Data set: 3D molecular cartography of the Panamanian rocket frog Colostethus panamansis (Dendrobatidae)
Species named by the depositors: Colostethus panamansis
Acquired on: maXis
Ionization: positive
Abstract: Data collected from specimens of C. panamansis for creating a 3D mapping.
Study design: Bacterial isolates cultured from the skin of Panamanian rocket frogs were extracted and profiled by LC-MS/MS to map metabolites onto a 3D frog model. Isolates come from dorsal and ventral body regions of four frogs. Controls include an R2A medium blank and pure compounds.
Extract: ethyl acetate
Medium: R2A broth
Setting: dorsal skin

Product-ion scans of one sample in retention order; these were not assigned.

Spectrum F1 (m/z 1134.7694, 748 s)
|MZ|Abund|
|:-:|:-:|
|1113.831|100|
|1114.839|82|
|830.582|43|
|617.471|38|
|700.506|35|
|1112.807|28|
|1115.836|28|
|596.440|27|
|722.499|25|
|639.451|23|
|518.384|23|
|1095.816|23|
|829.554|20|
|997.752|19|
|1077.813|18|
|242.190|17|
|1094.817|17|
|1116.852|17|
|579.403|16|
|683.510|16|
|1085.836|16|
|597.450|15|
|1017.706|15|
|614.452|15|
|1096.776|15|

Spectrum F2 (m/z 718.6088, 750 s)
|MZ|Abund|
|:-:|:-:|
|577.592|100|
|578.599|42|
|265.288|23|
|579.609|16|
|575.572|12|
|239.263|11|
|308.344|10|
|177.133|9|
|271.035|8|
|133.103|8|
|109.114|7|
|215.021|6|
|369.239|6|
|339.331|6|
|268.303|6|
|219.238|6|
|257.250|6|
|137.154|6|
|191.200|6|
|110.112|6|
|143.158|6|
|575.381|6|
|576.575|6|
|141.183|5|
|340.348|5|
|307.181|5|
|125.137|5|
|131.051|5|

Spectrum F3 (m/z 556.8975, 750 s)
|MZ|Abund|
|:-:|:-:|
|223.089|100|
|256.260|63|
|356.108|51|
|355.112|47|
|284.264|43|
|359.073|38|
|213.114|29|
|312.341|28|
|299.103|27|
|330.206|27|
|257.261|24|
|116.088|24|
|207.164|24|
|201.155|23|
|256.292|23|
|301.106|23|
|555.312|23|
|135.140|22|
|224.095|22|
|425.276|20|
|554.352|20|
|300.092|20|
|250.135|20|
|132.121|19|
|145.101|19|
|328.226|19|
|205.153|18|
|175.154|18|

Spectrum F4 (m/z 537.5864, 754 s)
|MZ|Abund|
|:-:|:-:|
|282.316|100|
|281.334|24|
|283.320|20|
|299.349|16|
|461.329|7|
|193.103|5|
|285.050|4|
|102.104|4|
|115.096|4|
|331.035|4|
|357.243|4|
|299.204|4|
|300.351|4|
|224.135|4|
|272.301|4|
|282.776|4|
|468.423|4|
|97.076|3|
|418.251|3|
|421.211|3|
|493.329|3|
|170.081|3|
|344.057|3|
|506.344|3|
|299.104|3|
|535.371|3|
|215.212|3|
|424.220|3|

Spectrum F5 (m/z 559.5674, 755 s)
|MZ|Abund|
|:-:|:-:|
|503.377|100|
|297.168|75|
|399.246|72|
|318.209|68|
|517.340|68|
|235.161|67|
|356.202|66|
|165.078|65|
|138.068|64|
|165.114|62|
|98.932|61|
|241.101|61|
|135.130|60|
|173.096|60|
|123.061|60|
|302.247|60|
|366.216|58|
|321.281|57|
|208.115|57|
|95.921|55|
|231.128|55|
|199.159|55|
|139.052|54|
|464.475|54|
|181.084|52|
|193.111|52|
|237.134|52|
|265.133|52|

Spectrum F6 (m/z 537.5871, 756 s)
|MZ|Abund|
|:-:|:-:|
|282.314|100|
|283.322|25|
|299.345|11|
|461.331|7|
|281.336|6|
|300.343|4|
|197.104|3|
|205.105|3|
|261.144|3|
|297.172|2|
|203.019|2|
|243.304|2|
|365.232|2|
|378.276|2|

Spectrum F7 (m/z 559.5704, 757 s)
|MZ|Abund|
|:-:|:-:|
|123.051|100|
|519.355|88|
|517.351|86|
|199.151|84|
|227.209|82|
|228.070|74|
|281.088|74|
|215.143|72|
|229.083|71|
|233.126|70|
|124.062|66|
|273.959|65|
|229.114|61|
|476.857|61|
|194.116|61|
|441.319|60|
|460.424|60|
|462.223|59|
|191.091|58|
|296.150|58|
|557.439|58|
|235.166|58|
|225.063|57|
|138.085|56|
|164.105|55|
|173.105|55|
|504.329|55|
|504.468|55|

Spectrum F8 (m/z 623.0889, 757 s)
|MZ|Abund|
|:-:|:-:|
|540.077|100|
|478.054|35|
|476.055|24|
|331.997|23|
|558.100|23|
|394.021|23|
|456.053|22|
|416.026|17|
|541.076|16|
|289.979|14|
|414.034|11|
|287.980|11|
|351.999|10|
|458.053|9|
|330.007|8|
|333.992|8|
|479.045|8|
|205.002|7|
|126.007|7|
|352.990|7|
|412.027|6|
|274.966|6|
|311.984|6|
|267.976|6|
|269.973|6|
|372.020|6|
|245.968|5|
|415.017|5|

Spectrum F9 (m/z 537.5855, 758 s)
|MZ|Abund|
|:-:|:-:|
|282.315|100|
|283.320|23|
|281.331|23|
|299.344|15|
|461.337|5|
|366.214|3|
|485.383|3|
|149.006|3|
|175.160|2|
|311.339|2|
|465.319|2|
|121.081|2|
|147.123|2|
|309.207|2|
|164.102|2|
|103.052|2|
|239.055|2|
|462.335|2|

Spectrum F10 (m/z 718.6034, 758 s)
|MZ|Abund|
|:-:|:-:|
|577.593|100|
|578.599|22|
|579.609|11|
|716.674|9|
|308.329|9|
|421.290|6|
|580.382|6|
|179.135|6|
|179.095|5|
|313.308|5|
|365.220|5|
|384.401|5|
|248.278|5|
|415.232|5|
|265.295|5|
|471.419|5|
|576.569|5|
|125.153|5|
|582.277|5|
|274.305|5|
|360.086|5|
|339.330|4|
|325.303|4|
|350.315|4|
|97.110|4|
|275.065|4|
|417.212|4|
|113.066|4|

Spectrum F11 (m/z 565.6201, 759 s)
|MZ|Abund|
|:-:|:-:|
|310.348|100|
|282.319|40|
|311.354|20|
|327.373|18|
|299.346|16|
|281.328|16|
|477.291|14|
|283.320|14|
|350.191|10|
|151.168|8|
|329.054|8|
|292.179|8|
|563.491|8|
|475.244|8|
|123.059|7|
|305.291|7|
|207.126|7|
|300.343|7|
|313.074|6|
|198.113|6|
|412.158|6|
|231.163|6|
|531.241|6|
|342.034|6|
|378.150|6|
|385.261|6|
|563.408|6|
|363.191|6|

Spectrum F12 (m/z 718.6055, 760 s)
|MZ|Abund|
|:-:|:-:|
|577.599|100|
|578.597|31|
|339.341|12|
|575.556|12|
|579.604|11|
|197.104|10|
|381.276|10|
|155.071|8|
|366.303|8|
|374.227|8|
|113.112|7|
|457.280|7|
|715.538|7|
|97.107|7|
|234.208|7|
|193.032|7|
|346.058|7|
|136.135|7|
|568.424|7|
|593.407|7|
|99.126|7|
|244.157|7|
|265.288|7|
|308.333|7|
|384.253|7|
|716.386|7|
|382.244|6|
|325.134|6|

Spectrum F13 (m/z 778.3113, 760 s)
|MZ|Abund|
|:-:|:-:|
|355.118|100|
|299.101|61|
|223.093|48|
|359.075|35|
|356.121|28|
|225.075|26|
|285.044|24|
|357.117|24|
|429.149|23|
|371.150|21|
|372.153|20|
|167.077|19|
|360.081|16|
|431.143|15|
|445.176|13|
|430.144|13|
|300.100|12|
|361.073|12|
|341.058|12|
|373.137|12|
|239.125|10|
|303.058|9|
|446.177|9|
|286.044|9|
|287.047|8|
|301.104|8|
|375.133|8|
|149.063|7|

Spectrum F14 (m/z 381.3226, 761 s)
|MZ|Abund|
|:-:|:-:|
|291.207|100|
|336.269|69|
|234.143|40|
|225.193|34|
|263.167|22|
|168.119|20|
|279.212|17|
|293.236|16|
|321.285|16|
|323.199|16|
|337.275|15|
|206.141|15|
|265.291|15|
|147.141|14|
|292.202|14|
|379.297|14|
|240.058|13|
|149.076|13|
|253.137|12|
|321.123|12|
|123.047|12|
|267.152|11|
|278.120|11|
|308.272|11|
|204.110|11|
|301.184|11|
|143.180|11|
|208.114|11|

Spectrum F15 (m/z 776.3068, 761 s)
|MZ|Abund|
|:-:|:-:|
|355.116|100|
|299.100|57|
|223.094|34|
|359.077|27|
|285.048|27|
|356.117|24|
|429.146|22|
|371.146|19|
|373.143|14|
|357.112|11|
|341.063|10|
|225.077|9|
|300.104|9|
|445.180|8|
|286.048|8|
|167.077|7|
|430.144|7|
|372.147|6|
|360.080|6|
|342.058|6|
|361.077|6|
|224.092|5|
|415.081|5|
|301.092|5|
|297.131|5|
|239.126|5|
|287.049|5|
|343.057|4|

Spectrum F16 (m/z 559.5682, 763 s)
|MZ|Abund|
|:-:|:-:|
|359.081|100|
|325.742|75|
|119.100|70|
|315.163|70|
|221.137|69|
|157.123|66|
|200.062|64|
|368.186|64|
|505.281|64|
|493.419|63|
|380.297|62|
|178.141|61|
|507.265|61|
|517.304|61|
|359.118|60|
|193.103|60|
|556.559|58|
|352.088|57|
|212.015|57|
|225.074|57|
|458.214|57|
|210.181|56|
|360.094|56|
|444.132|54|
|253.156|53|
|497.226|53|
|302.161|53|
|319.167|53|

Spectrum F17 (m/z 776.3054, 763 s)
|MZ|Abund|
|:-:|:-:|
|355.116|100|
|299.099|82|
|359.072|41|
|223.093|36|
|429.141|30|
|371.146|25|
|225.073|21|
|285.047|19|
|356.122|15|
|361.071|14|
|430.144|14|
|373.129|14|
|341.060|13|
|503.170|13|
|281.083|13|
|226.074|13|
|300.104|12|
|282.086|11|
|372.144|10|
|281.105|10|
|357.119|10|
|167.074|9|
|269.015|9|
|297.133|9|
|431.144|8|
|303.057|8|
|301.111|8|
|258.153|8|

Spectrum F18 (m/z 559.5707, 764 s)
|MZ|Abund|
|:-:|:-:|
|414.188|100|
|517.351|96|
|121.106|82|
|281.159|82|
|101.082|76|
|235.194|71|
|107.062|71|
|219.050|71|
|521.432|71|
|205.067|68|
|557.318|68|
|161.161|66|
|99.096|62|
|557.260|61|
|249.135|60|
|517.517|60|
|123.091|60|
|298.174|60|
|227.063|59|
|274.143|59|
|352.107|59|
|495.319|58|
|281.126|57|
|309.270|57|
|397.215|57|
|557.475|55|
|442.155|54|
|200.086|54|

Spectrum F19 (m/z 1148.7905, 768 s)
|MZ|Abund|
|:-:|:-:|
|371.144|100|
|1126.852|59|
|299.113|54|
|503.164|40|
|1127.847|39|
|445.182|36|
|1035.726|36|
|357.106|32|
|355.110|32|
|596.453|30|
|356.114|26|
|367.138|25|
|1145.794|25|
|595.432|23|
|373.125|23|
|1110.815|22|
|231.069|22|
|298.120|21|
|431.144|21|
|372.171|20|
|161.151|20|
|507.181|20|
|577.189|20|
|736.526|20|
|496.300|20|
|373.219|20|
|359.081|19|
|1109.819|19|

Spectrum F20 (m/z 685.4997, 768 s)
|MZ|Abund|
|:-:|:-:|
|181.181|100|
|552.395|76|
|497.339|74|
|596.901|66|
|163.117|65|
|683.630|65|
|384.191|64|
|163.167|58|
|442.274|54|
|609.477|51|
|215.176|50|
|107.097|49|
|585.912|48|
|569.297|47|
|355.128|47|
|371.148|46|
|239.159|45|
|434.513|44|
|683.562|44|
|215.195|43|
|405.090|43|
|205.139|42|
|419.073|42|
|130.084|42|
|133.006|42|
|342.242|41|
|179.086|40|
|442.243|40|

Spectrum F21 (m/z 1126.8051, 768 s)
|MZ|Abund|
|:-:|:-:|
|595.451|100|
|714.531|76|
|1108.828|65|
|843.604|56|
|496.366|51|
|596.446|46|
|284.261|42|
|715.538|39|
|1109.827|36|
|908.690|29|
|256.259|29|
|697.521|26|
|844.606|23|
|497.380|20|
|726.559|20|
|532.409|19|
|567.458|18|
|631.490|18|
|708.544|18|
|977.722|18|
|995.737|16|
|978.716|15|
|478.352|15|
|613.484|15|
|825.571|14|
|926.706|14|
|413.308|14|
|1090.836|14|

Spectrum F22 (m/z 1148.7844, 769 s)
|MZ|Abund|
|:-:|:-:|
|1128.838|100|
|356.114|88|
|371.148|86|
|355.122|83|
|1127.832|77|
|844.591|70|
|372.144|59|
|1126.828|54|
|843.579|52|
|1109.842|52|
|284.250|48|
|357.108|47|
|595.447|45|
|533.409|41|
|299.110|40|
|1110.844|39|
|373.141|38|
|429.144|37|
|845.607|37|
|496.351|36|
|357.133|35|
|415.099|35|
|564.364|34|
|300.122|33|
|697.510|31|
|497.350|30|
|242.133|29|
|430.140|29|

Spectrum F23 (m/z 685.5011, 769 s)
|MZ|Abund|
|:-:|:-:|
|440.254|100|
|496.333|87|
|552.397|77|
|585.891|72|
|141.016|72|
|163.170|70|
|553.415|66|
|683.390|66|
|497.325|63|
|127.128|61|
|371.147|60|
|609.492|59|
|665.532|58|
|137.078|56|
|559.587|55|
|433.408|54|
|135.135|52|
|282.294|52|
|299.327|51|
|115.093|49|
|181.180|49|
|133.099|46|
|355.117|46|
|551.399|46|
|591.347|44|
|205.182|42|
|161.098|41|
|441.269|41|

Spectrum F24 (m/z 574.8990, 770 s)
|MZ|Abund|
|:-:|:-:|
|256.260|100|
|284.260|20|
|213.121|17|
|257.258|16|
|221.139|14|
|123.132|13|
|257.175|13|
|299.262|12|
|135.114|12|
|324.342|12|
|132.116|12|
|317.172|12|
|540.378|12|
|183.146|11|
|123.094|11|
|271.042|11|
|282.219|11|
|193.153|11|
|572.545|11|
|109.114|10|
|197.151|10|
|285.065|10|
|153.129|10|
|526.347|10|
|205.133|10|
|159.098|10|
|199.167|10|
|266.246|10|

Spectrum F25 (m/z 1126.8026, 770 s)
|MZ|Abund|
|:-:|:-:|
|595.449|100|
|843.593|72|
|496.365|68|
|532.404|62|
|714.533|59|
|1108.831|59|
|596.455|59|
|284.258|53|
|1109.837|49|
|844.593|43|
|715.534|34|
|401.295|32|
|312.197|26|
|497.372|25|
|631.483|21|
|709.545|20|
|219.165|19|
|514.378|18|
|726.560|18|
|813.592|18|
|708.547|17|
|696.541|17|
|716.525|17|
|256.260|17|
|845.599|17|
|413.321|17|
|696.513|16|
|795.582|16|

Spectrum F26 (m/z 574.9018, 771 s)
|MZ|Abund|
|:-:|:-:|
|256.259|100|
|284.255|33|
|238.242|22|
|173.151|17|
|178.134|13|
|326.218|11|
|177.152|11|
|413.252|10|
|106.041|10|
|165.102|10|
|496.342|10|
|270.176|9|
|231.152|9|
|237.134|9|
|401.273|9|
|501.849|9|
|531.408|9|
|108.103|9|
|285.269|9|
|257.267|9|
|417.194|9|
|268.073|8|
|515.878|8|
|123.055|8|
|173.043|8|
|216.991|8|
|244.169|8|
|355.321|8|

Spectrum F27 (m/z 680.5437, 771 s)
|MZ|Abund|
|:-:|:-:|
|495.331|100|
|551.400|76|
|607.470|58|
|663.545|45|
|552.400|34|
|608.477|23|
|496.336|16|
|439.254|15|
|497.336|15|
|677.534|9|
|664.551|8|
|677.502|7|
|665.555|7|
|553.412|6|
|440.262|6|
|489.414|4|
|609.489|4|
|636.338|4|
|383.188|4|
|311.181|4|
|223.125|4|
|488.409|4|
|107.101|4|
|677.645|4|
|153.110|4|
|194.157|4|
|415.240|4|
|131.058|3|

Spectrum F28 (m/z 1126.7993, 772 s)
|MZ|Abund|
|:-:|:-:|
|595.447|100|
|714.531|85|
|843.596|75|
|1108.829|57|
|496.366|56|
|532.405|49|
|284.257|40|
|844.604|39|
|1109.830|34|
|596.451|33|
|715.534|27|
|708.553|25|
|256.260|24|
|726.558|21|
|631.488|21|
|613.476|20|
|401.289|19|
|296.236|19|
|825.580|19|
|696.513|19|
|995.739|17|
|497.373|16|
|213.115|16|
|567.451|15|
|312.196|15|
|1110.832|15|
|727.569|15|
|908.686|15|

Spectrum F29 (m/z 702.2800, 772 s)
|MZ|Abund|
|:-:|:-:|
|355.115|100|
|299.099|48|
|223.092|46|
|356.117|43|
|359.073|43|
|285.045|22|
|225.071|21|
|371.151|20|
|429.146|19|
|357.110|16|
|167.076|15|
|373.134|14|
|360.075|14|
|224.094|12|
|281.090|11|
|372.151|9|
|300.101|9|
|297.122|9|
|430.151|8|
|341.057|7|
|361.073|7|
|287.042|6|
|227.061|6|
|301.098|6|
|303.060|5|
|149.063|5|
|282.088|4|
|226.071|4|

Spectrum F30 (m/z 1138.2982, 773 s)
|MZ|Abund|
|:-:|:-:|
|1126.845|100|
|1127.846|57|
|1108.832|28|
|714.529|22|
|1128.839|21|
|843.586|16|
|595.455|12|
|1109.814|12|
|844.594|10|
|1110.824|9|
|715.532|8|
|1129.831|6|
|496.371|5|
|1129.902|5|
|631.477|5|
|613.461|5|
|532.388|5|
|708.549|4|
|1090.815|4|
|995.731|4|
|533.409|4|
|1127.746|4|
|926.684|4|
|909.670|3|
|1091.805|3|
|514.406|3|
|845.597|3|
|716.576|3|

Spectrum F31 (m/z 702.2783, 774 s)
|MZ|Abund|
|:-:|:-:|
|355.117|100|
|299.101|59|
|359.077|51|
|223.093|42|
|356.119|40|
|285.048|34|
|225.073|25|
|371.151|24|
|429.145|21|
|357.116|16|
|167.077|15|
|341.061|13|
|360.079|13|
|300.101|11|
|430.145|11|
|361.072|11|
|303.062|10|
|281.088|10|
|373.136|9|
|301.100|9|
|445.182|9|
|297.121|9|
|287.049|8|
|224.096|8|
|372.153|6|
|267.035|6|
|431.147|6|
|269.013|6|

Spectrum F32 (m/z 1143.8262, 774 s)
|MZ|Abund|
|:-:|:-:|
|1126.842|100|
|1127.851|51|
|1128.848|35|
|843.598|33|
|1108.818|30|
|595.445|28|
|714.539|19|
|909.685|15|
|715.536|15|
|496.368|12|
|1109.832|12|
|1110.835|11|
|631.495|10|
|596.444|10|
|355.121|10|
|1129.854|10|
|844.581|10|
|716.535|9|
|926.696|8|
|357.119|8|
|697.514|8|
|532.397|7|
|498.354|7|
|708.548|7|
|995.721|6|
|285.256|6|
|401.294|6|
|256.264|6|

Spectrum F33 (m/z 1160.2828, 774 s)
|MZ|Abund|
|:-:|:-:|
|1148.831|100|
|1149.829|64|
|1150.848|23|
|1150.922|6|
|1140.783|5|
|1151.857|4|
|1141.779|4|
|1113.450|4|
|1149.017|3|
|369.213|3|

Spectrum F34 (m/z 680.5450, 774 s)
|MZ|Abund|
|:-:|:-:|
|495.334|100|
|551.400|59|
|607.469|50|
|663.542|31|
|608.471|25|
|439.260|23|
|496.337|20|
|552.401|20|
|664.542|17|
|677.495|6|
|124.102|6|
|609.484|6|
|181.181|6|
|440.259|5|
|282.251|5|
|280.159|5|
|440.410|4|
|174.076|4|
|252.241|4|
|366.183|4|
|440.311|4|
|580.372|4|
|305.195|4|
|320.077|4|
|496.390|4|
|553.409|4|
|623.431|4|
|678.496|4|

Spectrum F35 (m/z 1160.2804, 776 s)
|MZ|Abund|
|:-:|:-:|
|1148.829|100|
|1149.828|83|
|1150.835|25|
|1151.849|12|
|1140.793|8|
|1152.847|6|
|1148.715|5|
|1152.806|4|
|294.192|4|
|1141.804|4|
|1149.719|3|
|1142.806|3|
|222.103|3|
|244.194|3|
|573.253|3|
|664.488|3|
|1148.957|3|

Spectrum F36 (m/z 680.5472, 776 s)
|MZ|Abund|
|:-:|:-:|
|495.329|100|
|551.398|84|
|607.473|59|
|552.407|35|
|663.548|33|
|439.261|26|
|608.464|22|
|497.341|11|
|496.327|9|
|677.504|7|
|664.548|7|
|493.479|7|
|665.551|6|
|265.143|6|
|677.593|5|
|307.130|5|
|331.298|5|
|175.170|5|
|209.107|5|
|175.138|5|
|441.261|5|
|231.161|4|
|281.164|4|
|251.985|4|
|631.480|4|
|111.097|4|
|227.171|4|
|456.252|4|

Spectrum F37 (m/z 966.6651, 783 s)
|MZ|Abund|
|:-:|:-:|
|853.596|100|
|175.056|46|
|381.190|46|
|597.419|45|
|217.097|43|
|351.114|42|
|325.232|41|
|239.154|35|
|314.821|34|
|140.084|33|
|962.796|33|
|839.918|32|
|377.230|30|
|564.322|29|
|809.567|29|
|913.714|29|

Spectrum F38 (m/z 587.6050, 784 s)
|MZ|Abund|
|:-:|:-:|
|585.915|100|
|585.613|71|
|585.515|65|
|461.425|57|
|172.121|54|
|135.141|50|
|158.141|45|
|163.134|44|
|380.235|44|
|256.105|42|
|164.115|41|
|401.383|38|
|229.095|37|
|313.271|35|
|539.292|35|
|376.189|34|
|95.095|33|
|286.212|33|
|569.554|33|
|529.172|33|
|385.223|33|
|530.339|33|
|565.766|33|
|567.335|33|
|176.047|32|
|211.133|32|

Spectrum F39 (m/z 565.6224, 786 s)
|MZ|Abund|
|:-:|:-:|
|310.353|100|
|282.314|89|
|299.348|22|
|311.350|20|
|281.326|14|
|477.272|12|
|309.365|12|
|283.321|11|
|565.631|10|
|563.447|10|
|563.361|9|
|253.143|8|
|362.265|8|
|237.143|8|
|261.159|8|
|300.358|8|
|174.164|7|
|153.125|7|
|353.252|7|
|328.378|7|
|284.249|7|
|376.070|7|
|424.331|7|
|478.281|7|
|150.130|7|
|521.435|7|
|259.087|6|
|314.090|6|

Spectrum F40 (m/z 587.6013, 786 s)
|MZ|Abund|
|:-:|:-:|
|156.071|100|
|558.085|94|
|443.381|93|
|119.025|80|
|526.138|79|
|171.113|79|
|349.101|74|
|409.302|74|
|256.081|73|
|325.194|73|
|309.140|71|
|137.158|68|
|194.950|66|
|326.152|66|
|585.184|66|
|274.316|64|
|333.226|64|
|215.161|61|
|193.119|60|
|347.269|60|
|352.212|60|
|187.135|59|
|186.975|58|
|221.115|58|
|387.079|58|
|145.039|57|
|400.260|57|
|366.181|55|

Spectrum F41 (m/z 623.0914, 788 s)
|MZ|Abund|
|:-:|:-:|
|540.075|100|
|478.053|47|
|558.091|40|
|394.018|24|
|476.057|22|
|416.033|19|
|352.005|16|
|332.004|15|
|456.050|15|
|458.043|13|
|414.028|12|
|541.074|11|
|287.989|9|
|289.985|9|
|333.987|8|
|621.467|8|
|354.001|8|
|329.998|8|
|559.088|7|
|417.010|7|
|336.997|7|
|494.056|6|
|290.965|6|
|457.053|6|
|309.993|6|
|415.019|6|
|274.966|6|
|499.044|6|

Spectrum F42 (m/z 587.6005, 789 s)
|MZ|Abund|
|:-:|:-:|
|123.059|100|
|585.532|79|
|254.032|77|
|219.149|65|
|121.104|64|
|267.017|62|
|399.244|61|
|473.026|61|
|245.136|57|
|284.107|57|
|494.542|56|
|158.072|55|
|382.138|53|
|531.264|53|
|585.922|53|
|242.116|52|
|529.315|52|
|253.091|51|
|298.088|50|
|322.224|50|
|481.360|49|
|321.273|48|
|528.435|48|
|569.329|48|
|232.203|48|
|211.126|47|
|193.161|45|
|195.143|44|

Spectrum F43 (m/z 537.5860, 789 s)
|MZ|Abund|
|:-:|:-:|
|282.316|100|
|281.330|25|
|283.317|14|
|299.345|13|
|462.339|5|
|284.331|5|
|481.305|3|
|178.121|3|
|255.282|3|
|283.281|3|
|461.357|3|
|107.106|3|
|479.224|3|
|477.261|3|
|159.067|3|
|521.187|3|
|327.068|3|
|491.119|2|
|241.235|2|
|269.045|2|
|519.607|2|
|366.201|2|
|301.005|2|
|248.090|2|
|444.309|2|
|239.118|2|
|286.052|2|
|284.122|2|

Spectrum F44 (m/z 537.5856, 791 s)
|MZ|Abund|
|:-:|:-:|
|282.313|100|
|283.321|15|
|281.333|11|
|299.348|8|
|284.319|4|
|277.090|4|
|481.267|4|
|300.350|3|
|195.147|3|
|282.238|3|
|213.114|3|
|277.183|3|
|291.183|3|
|263.121|3|
|479.414|3|
|207.173|3|
|218.029|3|
|423.192|3|
|264.186|3|
|308.182|3|
|222.212|3|
|269.168|3|
|336.272|3|
|196.029|3|
|535.399|3|
|177.114|3|
|265.193|2|
|170.040|2|

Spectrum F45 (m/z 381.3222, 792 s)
|MZ|Abund|
|:-:|:-:|
|336.272|100|
|291.204|49|
|234.147|38|
|279.209|24|
|337.276|23|
|263.179|19|
|206.144|17|
|126.106|15|
|236.156|14|
|379.256|12|
|123.058|10|
|322.255|10|
|232.140|9|
|225.183|9|
|182.140|9|
|112.091|9|
|295.206|8|
|180.131|8|
|379.324|8|
|235.164|8|
|226.204|8|
|336.103|8|
|109.116|8|
|308.280|8|
|339.263|8|
|353.301|8|
|292.203|8|
|144.086|7|

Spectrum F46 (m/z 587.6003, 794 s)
|MZ|Abund|
|:-:|:-:|
|585.481|100|
|291.239|81|
|387.307|79|
|123.055|77|
|237.142|75|
|529.534|71|
|403.329|68|
|441.249|68|
|170.080|67|
|411.114|65|
|519.380|65|
|473.175|64|
|173.095|63|
|140.091|62|
|323.090|62|
|218.130|61|
|182.152|60|
|302.735|60|
|175.055|59|
|248.081|59|
|339.078|58|
|530.289|58|
|547.199|58|
|550.261|58|
|558.075|58|
|584.351|58|
|585.569|56|
|166.100|55|

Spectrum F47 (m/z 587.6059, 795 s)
|MZ|Abund|
|:-:|:-:|
|278.050|100|
|161.153|99|
|277.136|99|
|487.304|98|
|165.140|97|
|137.081|95|
|223.167|92|
|585.897|92|
|476.065|90|
|204.085|89|
|289.028|88|
|181.117|86|
|470.439|83|
|377.317|82|
|338.249|81|
|167.120|80|
|510.229|80|
|121.120|76|
|291.266|75|
|135.131|74|
|235.078|74|
|497.557|73|
|344.335|71|
|97.039|70|
|205.150|70|
|308.157|68|
|203.089|66|
|316.070|65|

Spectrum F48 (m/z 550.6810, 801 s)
|MZ|Abund|
|:-:|:-:|
|231.083|100|
|349.238|87|
|162.030|86|
|193.122|86|
|457.275|85|
|125.114|81|
|344.155|73|
|467.236|73|
|301.209|70|
|287.204|70|
|285.037|67|
|298.372|64|
|359.215|64|
|493.092|63|
|464.356|62|
|137.073|61|
|195.110|61|
|356.230|61|
|103.032|60|
|305.103|59|
|304.135|58|
|371.335|58|
|513.475|57|
|548.410|57|
|461.235|56|
|531.265|56|
|450.228|55|
|355.114|55|

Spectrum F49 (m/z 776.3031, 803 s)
|MZ|Abund|
|:-:|:-:|
|355.116|100|
|299.100|49|
|359.074|41|
|356.116|39|
|223.092|39|
|371.150|27|
|285.044|22|
|429.144|22|
|225.074|18|
|300.103|16|
|372.148|15|
|357.112|12|
|167.075|12|
|360.076|11|
|445.175|11|
|224.100|10|
|341.065|10|
|361.075|9|
|431.142|9|
|430.142|8|
|301.099|8|
|358.115|8|
|303.057|8|
|297.123|7|
|373.141|7|
|374.131|6|
|226.065|6|
|503.170|6|

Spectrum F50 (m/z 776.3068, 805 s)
|MZ|Abund|
|:-:|:-:|
|355.116|100|
|299.100|51|
|223.092|41|
|359.076|34|
|371.150|32|
|285.047|30|
|356.117|29|
|429.147|20|
|357.114|18|
|360.075|15|
|167.076|15|
|373.131|15|
|300.100|13|
|225.069|11|
|341.060|11|
|281.088|11|
|297.122|10|
|372.154|9|
|430.142|9|
|361.076|8|
|445.180|7|
|301.100|6|
|303.060|6|
|415.089|6|
|267.040|6|
|224.096|5|
|358.113|5|
|149.064|4|

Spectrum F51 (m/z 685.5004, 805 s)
|MZ|Abund|
|:-:|:-:|
|496.336|100|
|553.394|54|
|608.476|46|
|683.561|46|
|311.336|42|
|381.232|42|
|440.250|40|
|325.195|39|
|565.538|39|
|552.402|39|
|647.366|38|
|422.157|38|
|494.378|38|
|380.201|37|
|146.114|35|
|208.165|35|
|269.115|35|
|215.114|34|
|241.123|34|
|448.336|34|
|445.236|32|
|167.080|32|
|317.280|32|
|395.276|32|
|224.132|32|
|271.148|32|
|626.360|32|
|151.060|31|
